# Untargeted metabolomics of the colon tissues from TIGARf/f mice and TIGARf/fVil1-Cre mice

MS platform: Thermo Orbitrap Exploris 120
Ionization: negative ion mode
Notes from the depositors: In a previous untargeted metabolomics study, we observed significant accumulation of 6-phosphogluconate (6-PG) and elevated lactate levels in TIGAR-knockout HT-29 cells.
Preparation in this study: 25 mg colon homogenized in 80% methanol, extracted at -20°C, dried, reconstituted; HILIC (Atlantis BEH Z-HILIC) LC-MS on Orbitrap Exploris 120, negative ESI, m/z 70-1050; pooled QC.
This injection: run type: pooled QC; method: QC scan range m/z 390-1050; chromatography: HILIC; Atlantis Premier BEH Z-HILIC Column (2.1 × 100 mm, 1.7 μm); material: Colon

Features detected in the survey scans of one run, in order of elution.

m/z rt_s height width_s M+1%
735.9038 260 1.2e4 12 -
531.9595 260 1.2e4 11 -
808.9096 260 1.1e4 13 -
468.9449 260 3.1e4 16 -
552.9461 260 2.0e4 15 -
719.9274 260 1.7e4 14 -
696.9335 260 1.5e4 16 -
586.9451 260 1.2e4 13 -
728.9375 260 1.2e4 14 -
638.9839 261 3.5e4 20 25
702.9346 261 2.0e4 25 33
884.9055 261 1.5e4 14 -
526.9040 261 1.3e4 12 -
817.9042 261 1.2e4 11 -
812.9342 261 5.3e4 14 -
717.9276 261 4.7e4 15 -
635.9259 261 4.7e4 15 -
732.9272 261 2.4e4 15 -
918.8973 261 1.6e4 15 -
654.8752 261 1.5e4 10 -
1018.9246 261 1.4e4 12 -
856.9141 261 1.4e4 13 -
545.9361 261 1.1e4 18 -
651.9836 262 4.2e4 20 -
624.9648 262 2.5e4 19 -
839.9527 263 3.4e4 15 -
733.9852 263 2.7e4 23 -
608.9078 263 2.5e4 14 -
566.9227 263 2.3e4 15 -
881.9324 263 2.2e4 26 -
778.9349 263 1.8e4 13 -
788.8886 263 1.4e4 14 -
746.9050 263 1.4e4 15 -
706.9695 263 1.3e4 12 -
649.9302 263 1.2e4 11 -
688.9473 263 2.9e4 14 -
830.9596 263 2.9e4 14 -
474.9779 263 2.6e4 19 -
553.9234 263 2.4e4 15 -
593.9987 263 1.7e4 15 -
614.9399 263 1.4e4 13 -
664.9007 263 1.3e4 17 -
731.9339 263 1.2e4 15 -
676.9502 263 1.1e4 60 -
708.9369 264 3.4e4 16 -
447.9587 264 2.8e4 20 -
706.8849 264 1.8e4 11 -
750.9551 264 1.7e4 11 -
606.9424 264 1.6e4 19 -
888.9197 264 1.4e4 12 -
542.9615 264 1.4e4 18 -
624.8821 264 1.1e4 12 -
395.9490 264 1.1e4 17 -
648.9268 264 5.6e4 15 -
757.9495 264 5.2e4 15 -
666.9527 264 2.8e4 19 -
814.9298 264 2.2e4 15 -
617.9605 264 1.8e4 14 -
802.9046 264 1.7e4 13 -
806.9166 264 1.6e4 14 -
665.9212 264 1.4e4 15 -
471.9196 264 1.3e4 18 -
708.8827 264 1.2e4 13 -
569.8976 264 1.2e4 18 -
736.8777 264 1.2e4 14 -
611.8822 264 1.2e4 11 -
568.9201 264 1.1e4 12 -
502.9440 264 1.1e4 13 -
611.9650 265 3.5e4 15 -
921.9544 265 2.8e4 13 -
651.9007 265 2.5e4 19 -
699.9633 265 2.4e4 16 -
650.9255 265 2.3e4 13 -
668.9512 265 1.8e4 12 -
1003.9561 265 1.7e4 14 -
498.9391 265 1.4e4 14 -
747.9248 265 1.3e4 14 -
642.9087 265 1.3e4 13 -
653.8997 265 1.2e4 17 -
793.9171 265 1.1e4 19 -
711.9103 265 1.1e4 18 -
744.9487 265 3.6e4 14 -
733.9026 265 2.8e4 14 -
529.9622 265 2.6e4 15 -
638.9004 265 2.3e4 14 -
627.9390 265 2.0e4 13 -
828.9099 265 1.4e4 13 -
818.8792 265 1.2e4 13 -
738.9246 265 1.2e4 7 -
713.9661 265 1.1e4 11 -
720.9869 265 1.1e4 18 -
926.8855 265 1.1e4 8 -
790.9420 266 2.7e4 18 23
912.9614 266 2.5e4 13 -
872.9455 266 2.3e4 16 -
815.9053 266 2.0e4 15 -
426.9608 266 1.8e4 14 -
842.9284 266 1.5e4 14 -
775.8863 266 1.2e4 13 -
715.9345 266 1.1e4 11 -
